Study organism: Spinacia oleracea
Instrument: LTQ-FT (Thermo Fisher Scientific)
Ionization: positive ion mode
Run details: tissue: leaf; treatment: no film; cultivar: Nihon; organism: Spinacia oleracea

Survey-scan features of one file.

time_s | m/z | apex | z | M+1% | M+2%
2307 | 661.381 | 1.3e4 | - | - | -
2307 | 812.423 | 8.6e3 | - | - | -
2309 | 1382.046 | 9.6e3 | - | - | -
2309 | 382.030 | 7.6e3 | - | - | -
2311 | 551.854 | 1.0e4 | - | - | -
2311 | 470.358 | 7.1e3 | - | - | -
2313 | 835.545 | 8.8e3 | - | - | -
2313 | 304.640 | 7.4e3 | - | - | -
2314 | 1105.715 | 9.9e3 | - | - | -
2314 | 425.289 | 9.4e3 | - | - | -
2314 | 253.086 | 7.3e3 | - | - | -
2318 | 614.274 | 1.1e4 | - | - | -
2324 | 394.885 | 1.2e4 | - | - | -
2324 | 368.562 | 7.8e3 | - | - | -
2326 | 552.830 | 1.3e4 | - | - | -
2328 | 691.067 | 1.3e4 | - | - | -
2328 | 614.285 | 1.3e4 | - | - | -
2328 | 552.857 | 1.2e4 | - | - | -
2328 | 1141.661 | 1.0e4 | - | - | -
2328 | 394.899 | 8.5e3 | - | - | -
2332 | 614.267 | 1.0e4 | - | - | -
2334 | 381.036 | 1.3e4 | - | - | -
2336 | 309.998 | 1.8e4 | - | - | -
2336 | 452.278 | 9.5e3 | - | - | -
2338 | 810.389 | 1.9e4 | 1 | 38 | -
2338 | 812.419 | 1.0e4 | - | - | -
2338 | 1105.652 | 8.5e3 | - | - | -
2338 | 378.030 | 7.3e3 | - | - | -
2340 | 541.616 | 1.0e4 | - | - | -
2340 | 826.424 | 7.2e3 | - | - | -
2342 | 809.397 | 2.6e4 | - | - | -
2342 | 469.354 | 2.5e4 | - | - | -
2342 | 1382.047 | 9.8e3 | - | - | -
2342 | 502.585 | 8.1e3 | - | - | -
2344 | 552.833 | 1.5e4 | - | - | -
2344 | 309.998 | 1.4e4 | - | - | -
2344 | 502.580 | 1.2e4 | - | - | -
2344 | 921.368 | 1.1e4 | - | - | -
2345 | 378.030 | 7.7e3 | - | - | -
2349 | 236.184 | 2.6e4 | - | - | -
2349 | 551.854 | 1.1e4 | 2 | 46 | -
2351 | 691.055 | 1.7e4 | - | - | -
2351 | 309.998 | 1.6e4 | - | - | -
2351 | 614.273 | 1.5e4 | - | - | -
2351 | 552.849 | 1.4e4 | - | - | -
2351 | 571.473 | 1.2e4 | - | - | -
2351 | 517.338 | 1.1e4 | 1 | 21 | -
2351 | 425.274 | 1.0e4 | - | - | -
2351 | 394.894 | 1.0e4 | - | - | -
2351 | 502.591 | 9.5e3 | - | - | -
2351 | 460.713 | 8.6e3 | - | - | -
2355 | 382.030 | 7.8e3 | - | - | -
2359 | 308.001 | 1.7e4 | - | - | -
2359 | 552.838 | 1.2e4 | - | - | -
2359 | 502.581 | 1.0e4 | - | - | -
2359 | 460.703 | 9.8e3 | - | - | -
2361 | 552.821 | 1.2e4 | - | - | -
2361 | 1105.619 | 1.1e4 | - | - | -
2367 | 308.001 | 1.7e4 | - | - | -
2367 | 309.998 | 1.6e4 | 1 | 15 | 43
2367 | 691.067 | 1.6e4 | - | - | -
2367 | 614.284 | 1.4e4 | - | - | -
2367 | 502.601 | 9.7e3 | - | - | -
2367 | 394.901 | 8.4e3 | - | - | -
2367 | 425.275 | 7.8e3 | - | - | -
2369 | 1050.065 | 1.0e4 | - | - | -
2369 | 1049.813 | 9.3e3 | - | - | -
2369 | 468.309 | 7.0e3 | - | - | -
2373 | 350.117 | 2.3e4 | - | - | -
2373 | 552.854 | 1.6e4 | - | - | -
2373 | 1105.685 | 9.5e3 | - | - | -
2373 | 394.902 | 9.2e3 | - | - | -
2373 | 470.358 | 8.6e3 | - | - | -
2373 | 394.896 | 8.5e3 | - | - | -
2373 | 425.278 | 7.9e3 | - | - | -
2375 | 760.514 | 2.2e4 | - | - | -
2375 | 691.058 | 1.5e4 | - | - | -
2375 | 789.786 | 1.3e4 | - | - | -
2376 | 614.265 | 1.6e4 | - | - | -
2376 | 691.045 | 1.6e4 | - | - | -
2376 | 502.580 | 9.7e3 | - | - | -
2376 | 425.262 | 8.8e3 | - | - | -
2382 | 236.184 | 2.6e4 | - | - | -
2384 | 259.162 | 1.2e4 | 2 | 22 | -
2384 | 614.238 | 1.2e4 | - | - | -
2384 | 921.368 | 1.1e4 | - | - | -
2384 | 789.727 | 9.5e3 | - | - | -
2384 | 425.250 | 7.8e3 | - | - | -
2386 | 1102.571 | 2.4e4 | 2 | 112 | -
2386 | 691.034 | 1.9e4 | - | - | -
2386 | 394.882 | 1.3e4 | - | - | -
2386 | 1105.632 | 1.1e4 | - | - | -
2386 | 460.693 | 1.1e4 | - | - | -
2386 | 425.257 | 1.1e4 | - | - | -
2386 | 368.559 | 8.2e3 | - | - | -
2386 | 1260.807 | 7.0e3 | 1 | 88 | -
2387 | 236.184 | 2.3e4 | - | - | -
2387 | 1126.603 | 2.0e4 | 1 | 53 | 21
2387 | 286.311 | 1.6e4 | - | - | -
2387 | 995.612 | 1.4e4 | 1 | 46 | -
2387 | 1469.429 | 1.2e4 | 3 | 225 | -
2387 | 172.778 | 7.0e3 | - | - | -
2389 | 1049.563 | 1.4e4 | - | - | -
2389 | 1102.323 | 1.1e4 | - | - | -
2391 | 614.285 | 2.0e4 | - | - | -
2391 | 691.068 | 1.9e4 | - | - | -
2391 | 552.858 | 1.6e4 | - | - | -
2391 | 921.414 | 1.2e4 | - | - | -
2391 | 502.600 | 1.2e4 | - | - | -
2391 | 394.902 | 1.1e4 | - | - | -
2391 | 460.718 | 1.1e4 | - | - | -
2391 | 425.278 | 1.0e4 | - | - | -
2392 | 1382.071 | 1.0e4 | - | - | -
2392 | 921.397 | 9.5e3 | - | - | -
2394 | 1105.673 | 1.0e4 | - | - | -
2394 | 607.266 | 1.0e4 | 1 | 19 | -
2396 | 789.773 | 1.4e4 | - | - | -
2396 | 502.594 | 1.1e4 | - | - | -
2398 | 309.998 | 1.6e4 | - | - | -
2398 | 394.887 | 9.2e3 | - | - | -
2400 | 614.256 | 1.0e4 | - | - | -
2402 | 493.338 | 1.6e4 | 1 | 27 | -
2402 | 677.374 | 7.7e3 | - | - | -
2403 | 1263.668 | 8.2e3 | 1 | 66 | -
2403 | 378.030 | 7.9e3 | - | - | -
2405 | 440.278 | 1.7e4 | - | - | -
2407 | 614.276 | 1.7e4 | - | - | -
2407 | 541.616 | 8.7e3 | - | - | -
2407 | 425.268 | 8.5e3 | - | - | -
2409 | 551.353 | 1.8e4 | 2 | 49 | -
2409 | 691.055 | 1.6e4 | - | - | -
2411 | 541.617 | 1.0e4 | - | - | -
2413 | 1120.734 | 1.2e4 | - | - | -
2417 | 691.082 | 1.5e4 | - | - | -
2417 | 502.610 | 8.8e3 | - | - | -
2417 | 394.908 | 8.6e3 | - | - | -
2417 | 460.726 | 8.0e3 | - | - | -
2419 | 236.184 | 2.1e4 | - | - | -
2423 | 691.055 | 1.7e4 | - | - | -
2425 | 439.358 | 2.5e4 | 1 | 33 | -
2425 | 308.001 | 1.7e4 | - | - | -
2425 | 502.594 | 1.1e4 | - | - | -
2425 | 425.272 | 1.0e4 | - | - | -
2427 | 552.849 | 1.4e4 | - | - | -
2430 | 1049.062 | 7.4e3 | 2 | 160 | -
2430 | 612.210 | 7.4e3 | - | - | -
2430 | 795.409 | 7.2e3 | - | - | -
2432 | 239.146 | 2.1e4 | - | - | -
2432 | 691.074 | 1.9e4 | - | - | -
2432 | 614.297 | 1.9e4 | - | - | -
2432 | 1220.777 | 1.7e4 | 1 | 82 | 23
2432 | 789.801 | 1.6e4 | - | - | -
2432 | 552.864 | 1.5e4 | - | - | -
2432 | 614.291 | 1.5e4 | - | - | -
2432 | 159.433 | 1.2e4 | - | - | -
2432 | 921.426 | 1.2e4 | - | - | -
2432 | 394.904 | 1.1e4 | - | - | -
2432 | 1382.109 | 1.1e4 | - | - | -
2432 | 1294.802 | 1.1e4 | 1 | 96 | 41
2432 | 502.603 | 1.1e4 | - | - | -
2432 | 460.720 | 1.0e4 | - | - | -
2432 | 1086.569 | 8.7e3 | 1 | 62 | -
2434 | 460.729 | 7.8e3 | - | - | -
2439 | 308.001 | 1.7e4 | - | - | -
2439 | 1159.662 | 1.5e4 | 3 | 178 | -
2439 | 691.045 | 1.0e4 | - | - | -
2441 | 571.473 | 1.4e4 | - | - | -
2441 | 552.855 | 1.3e4 | - | - | -
2441 | 1382.079 | 1.0e4 | - | - | -
2441 | 921.405 | 9.5e3 | - | - | -
2441 | 394.899 | 8.6e3 | - | - | -
2443 | 353.269 | 2.2e4 | 1 | 21 | -
2443 | 614.278 | 1.8e4 | - | - | -
2443 | 599.411 | 1.1e4 | - | - | -
2443 | 864.435 | 1.0e4 | - | - | -
2445 | 1123.599 | 1.8e4 | 1 | 81 | 26
2445 | 1046.667 | 1.0e4 | - | - | -
2445 | 1067.574 | 9.6e3 | 2 | 74 | -
2449 | 789.765 | 1.3e4 | - | - | -
2449 | 460.704 | 9.1e3 | - | - | -
2449 | 502.586 | 8.8e3 | - | - | -
2451 | 552.846 | 1.6e4 | - | - | -
2451 | 789.780 | 1.3e4 | - | - | -
2451 | 425.269 | 1.2e4 | - | - | -
2451 | 394.893 | 1.2e4 | - | - | -
2451 | 460.712 | 1.2e4 | - | - | -
2451 | 1105.665 | 9.4e3 | - | - | -
2451 | 368.568 | 8.4e3 | - | - | -
2453 | 350.117 | 2.3e4 | 1 | 21 | -
2455 | 308.001 | 1.7e4 | - | - | -
2455 | 378.030 | 7.6e3 | - | - | -
2457 | 493.338 | 1.7e4 | - | - | -
2457 | 552.875 | 1.0e4 | - | - | -
2457 | 637.381 | 8.8e3 | - | - | -
2457 | 470.358 | 7.5e3 | - | - | -
2459 | 1263.667 | 9.1e3 | 1 | 89 | -
2459 | 1137.613 | 7.3e3 | 1 | 72 | -
2461 | 790.562 | 1.3e4 | - | - | -
2461 | 394.892 | 8.2e3 | - | - | -
2462 | 761.590 | 1.8e4 | - | - | -
2466 | 236.184 | 2.1e4 | - | - | -
2466 | 834.542 | 1.8e4 | - | - | -
2466 | 761.517 | 1.2e4 | - | - | -
2466 | 552.829 | 9.9e3 | - | - | -
2466 | 394.882 | 7.9e3 | - | - | -
2468 | 309.998 | 1.6e4 | - | - | -
2468 | 691.045 | 1.6e4 | - | - | -
2468 | 552.839 | 1.3e4 | - | - | -
2472 | 681.407 | 1.5e4 | 1 | 45 | -
2474 | 921.412 | 1.3e4 | - | - | -
2476 | 552.861 | 1.8e4 | - | - | -
2476 | 394.905 | 1.3e4 | - | - | -
2476 | 425.282 | 1.2e4 | - | - | -
2476 | 460.721 | 1.0e4 | - | - | -
2478 | 1257.805 | 2.4e4 | 1 | 60 | 35
2478 | 691.065 | 2.3e4 | - | - | -
2478 | 614.282 | 2.3e4 | - | - | -
2478 | 537.305 | 1.8e4 | 1 | 35 | -
2478 | 789.784 | 1.8e4 | - | - | -
2478 | 502.598 | 1.5e4 | - | - | -
2478 | 394.901 | 1.4e4 | - | - | -
2478 | 425.278 | 1.2e4 | - | - | -
2478 | 460.715 | 1.2e4 | - | - | -
2478 | 368.576 | 8.7e3 | - | - | -
2478 | 712.386 | 7.9e3 | - | - | -
2478 | 1274.831 | 7.0e3 | - | - | -
2480 | 171.777 | 2.3e4 | - | - | -
2480 | 585.376 | 2.3e4 | 1 | 39 | -
2480 | 1067.574 | 2.1e4 | 2 | 160 | -
2480 | 691.108 | 1.9e4 | - | - | -
2480 | 890.357 | 1.9e4 | 1 | 41 | 65
2480 | 599.392 | 1.8e4 | 1 | 35 | -
2480 | 614.319 | 1.7e4 | - | - | -
2480 | 1051.622 | 1.7e4 | 1 | 70 | 32
2480 | 309.998 | 1.7e4 | - | - | -
2480 | 553.279 | 1.6e4 | - | - | -
2480 | 552.890 | 1.5e4 | - | - | -
2480 | 1325.237 | 1.3e4 | 1 | 33 | -
2480 | 514.816 | 1.2e4 | - | - | -
2480 | 546.365 | 1.1e4 | - | - | -
2480 | 257.664 | 1.1e4 | - | - | -
2480 | 502.627 | 1.0e4 | - | - | -
2480 | 378.030 | 8.5e3 | - | - | -
2482 | 864.434 | 2.7e4 | 1 | 50 | -
2482 | 425.286 | 1.1e4 | - | - | -
2482 | 368.579 | 8.6e3 | - | - | -
2482 | 1325.741 | 7.3e3 | - | - | -
2482 | 382.030 | 7.3e3 | - | - | -
2484 | 691.087 | 2.2e4 | - | - | -
2484 | 614.302 | 2.1e4 | - | - | -
2484 | 789.810 | 1.8e4 | - | - | -
2484 | 552.877 | 1.7e4 | - | - | -
2484 | 921.436 | 1.4e4 | - | - | -
2484 | 502.616 | 1.2e4 | - | - | -
2484 | 394.913 | 1.2e4 | - | - | -
2484 | 460.731 | 1.2e4 | - | - | -
2484 | 425.291 | 1.1e4 | - | - | -
2484 | 368.584 | 7.2e3 | - | - | -
2487 | 691.075 | 2.2e4 | - | - | -
2487 | 789.795 | 1.6e4 | - | - | -
2487 | 502.606 | 1.1e4 | - | - | -
2489 | 552.869 | 1.5e4 | - | - | -
2489 | 394.908 | 1.1e4 | - | - | -
2489 | 460.726 | 1.1e4 | - | - | -
2492 | 541.282 | 2.4e4 | - | - | -
2492 | 236.184 | 2.4e4 | - | - | -
2494 | 309.998 | 1.6e4 | - | - | -
2494 | 835.545 | 8.1e3 | - | - | -
2496 | 425.284 | 9.8e3 | - | - | -
2498 | 502.614 | 8.7e3 | - | - | -
2502 | 789.784 | 1.1e4 | - | - | -
2502 | 1382.083 | 8.5e3 | - | - | -
2504 | 691.057 | 1.6e4 | - | - | -
2504 | 599.411 | 1.6e4 | 1 | 54 | -
2504 | 614.279 | 1.5e4 | - | - | -
2504 | 552.860 | 1.3e4 | - | - | -
2504 | 291.707 | 1.2e4 | 2 | 29 | -
2504 | 502.599 | 8.7e3 | - | - | -
2504 | 194.475 | 7.9e3 | - | - | -
2505 | 551.353 | 1.7e4 | 2 | 73 | -
2505 | 691.099 | 1.5e4 | - | - | -
2505 | 614.313 | 1.5e4 | - | - | -
2505 | 552.883 | 1.3e4 | - | - | -
2505 | 789.824 | 1.1e4 | - | - | -
2505 | 381.036 | 9.0e3 | - | - | -
2507 | 614.291 | 1.6e4 | - | - | -
2507 | 502.604 | 9.5e3 | - | - | -
2507 | 315.093 | 7.2e3 | - | - | -
2509 | 691.076 | 1.5e4 | - | - | -
2513 | 309.998 | 1.6e4 | - | - | -
2515 | 1105.709 | 7.6e3 | - | - | -
2517 | 350.117 | 2.5e4 | - | - | -
2517 | 681.407 | 2.5e4 | 1 | 34 | -
2517 | 698.434 | 1.3e4 | - | - | -
2517 | 394.891 | 7.2e3 | - | - | -
2519 | 691.038 | 1.6e4 | - | - | -
2519 | 552.835 | 1.3e4 | - | - | -
2519 | 789.753 | 1.1e4 | - | - | -
2519 | 502.578 | 9.5e3 | - | - | -
2519 | 425.259 | 8.7e3 | - | - | -
2519 | 460.696 | 7.9e3 | - | - | -
2520 | 614.253 | 1.4e4 | - | - | -
2520 | 691.029 | 1.4e4 | - | - | -
2520 | 789.740 | 1.2e4 | - | - | -
2520 | 552.825 | 1.1e4 | - | - | -
2520 | 614.263 | 1.0e4 | - | - | -
2520 | 502.570 | 9.0e3 | - | - | -
2520 | 394.876 | 8.7e3 | - | - | -
2522 | 763.497 | 9.3e3 | - | - | -
2522 | 691.022 | 7.9e3 | - | - | -
2522 | 502.583 | 7.5e3 | - | - | -
2526 | 425.269 | 7.9e3 | - | - | -
2528 | 787.607 | 7.8e3 | - | - | -
2530 | 541.282 | 2.4e4 | - | - | -
2530 | 308.001 | 1.7e4 | - | - | -
2530 | 425.273 | 9.6e3 | - | - | -
2530 | 1105.666 | 9.6e3 | - | - | -
2530 | 394.899 | 8.4e3 | - | - | -
2532 | 309.998 | 1.6e4 | - | - | -
2532 | 691.063 | 1.4e4 | - | - | -
2532 | 789.778 | 1.2e4 | - | - | -
2532 | 552.854 | 1.1e4 | - | - | -
2532 | 921.403 | 9.7e3 | - | - | -
2532 | 460.712 | 7.8e3 | - | - | -
2534 | 236.184 | 2.4e4 | 1 | 10 | -
2536 | 541.616 | 1.0e4 | - | - | -
2536 | 858.542 | 9.5e3 | - | - | -
2536 | 502.594 | 9.1e3 | - | - | -
2536 | 378.030 | 7.8e3 | - | - | -
2537 | 614.278 | 1.4e4 | - | - | -
2539 | 762.493 | 1.8e4 | - | - | -
2539 | 745.624 | 1.5e4 | - | - | -
2539 | 789.756 | 1.0e4 | - | - | -
2539 | 504.310 | 9.9e3 | - | - | -
2539 | 541.617 | 8.6e3 | - | - | -
2539 | 460.698 | 7.4e3 | - | - | -
2541 | 1105.675 | 9.1e3 | - | - | -
2543 | 811.920 | 2.4e4 | - | - | -
2545 | 691.074 | 1.3e4 | - | - | -
2545 | 614.289 | 1.3e4 | - | - | -
2545 | 789.797 | 1.0e4 | - | - | -
2545 | 1105.698 | 9.4e3 | - | - | -
2545 | 921.423 | 8.6e3 | - | - | -
2545 | 425.284 | 7.7e3 | - | - | -
2547 | 552.862 | 1.1e4 | - | - | -
2549 | 309.998 | 1.5e4 | - | - | -
2551 | 236.184 | 2.1e4 | - | - | -
2551 | 1351.765 | 7.3e3 | - | - | -
2551 | 502.603 | 7.2e3 | - | - | -
2554 | 381.036 | 1.1e4 | - | - | -
2554 | 394.892 | 8.4e3 | - | - | -
2556 | 789.762 | 1.3e4 | - | - | -
2556 | 541.617 | 1.0e4 | - | - | -
2558 | 460.700 | 8.9e3 | - | - | -
2559 | 552.837 | 1.4e4 | - | - | -
2561 | 691.041 | 1.7e4 | - | - | -
2561 | 614.261 | 1.6e4 | - | - | -
2561 | 425.260 | 9.0e3 | - | - | -
2561 | 394.884 | 8.3e3 | - | - | -
2561 | 394.878 | 7.1e3 | - | - | -
2563 | 691.013 | 9.1e3 | - | - | -
2565 | 350.117 | 2.2e4 | - | - | -
2565 | 1270.803 | 1.9e4 | 1 | 91 | 37
2565 | 1037.061 | 1.0e4 | 2 | 104 | -
2565 | 394.887 | 9.5e3 | - | - | -
2567 | 151.433 | 1.7e4 | - | - | -
2567 | 1062.570 | 1.1e4 | 1 | 57 | -
2567 | 731.584 | 8.9e3 | - | - | -
2567 | 1360.869 | 7.4e3 | - | - | -
2568 | 454.285 | 2.4e4 | 1 | 24 | -
2568 | 614.275 | 1.7e4 | - | - | -
2568 | 552.847 | 1.5e4 | - | - | -
2568 | 502.597 | 1.1e4 | - | - | -
2568 | 921.398 | 1.0e4 | - | - | -
2570 | 308.001 | 1.8e4 | - | - | -
2570 | 789.784 | 1.3e4 | - | - | -
2570 | 425.272 | 1.1e4 | - | - | -
2570 | 394.896 | 1.1e4 | - | - | -
2570 | 368.570 | 8.2e3 | - | - | -
2570 | 425.278 | 8.0e3 | - | - | -
2572 | 236.184 | 2.1e4 | - | - | -
2572 | 789.772 | 1.3e4 | - | - | -
2572 | 502.590 | 1.1e4 | - | - | -
2572 | 482.325 | 7.1e3 | - | - | -
2574 | 614.249 | 1.3e4 | - | - | -
2576 | 691.072 | 1.3e4 | - | - | -
2576 | 614.288 | 1.2e4 | - | - | -
2578 | 818.519 | 2.5e4 | - | - | -
2578 | 835.545 | 9.6e3 | - | - | -
2578 | 378.030 | 7.5e3 | 1 | 41 | -
2580 | 541.282 | 2.4e4 | - | - | -
2580 | 425.265 | 9.4e3 | - | - | -
2585 | 350.117 | 2.2e4 | - | - | -
2585 | 394.897 | 9.1e3 | - | - | -
2587 | 308.001 | 1.8e4 | - | - | -
2587 | 691.042 | 1.4e4 | - | - | -
2587 | 552.835 | 1.1e4 | - | - | -
2587 | 260.170 | 1.1e4 | - | - | -
2589 | 480.310 | 2.0e4 | 1 | 27 | -
2589 | 691.055 | 1.8e4 | - | - | -
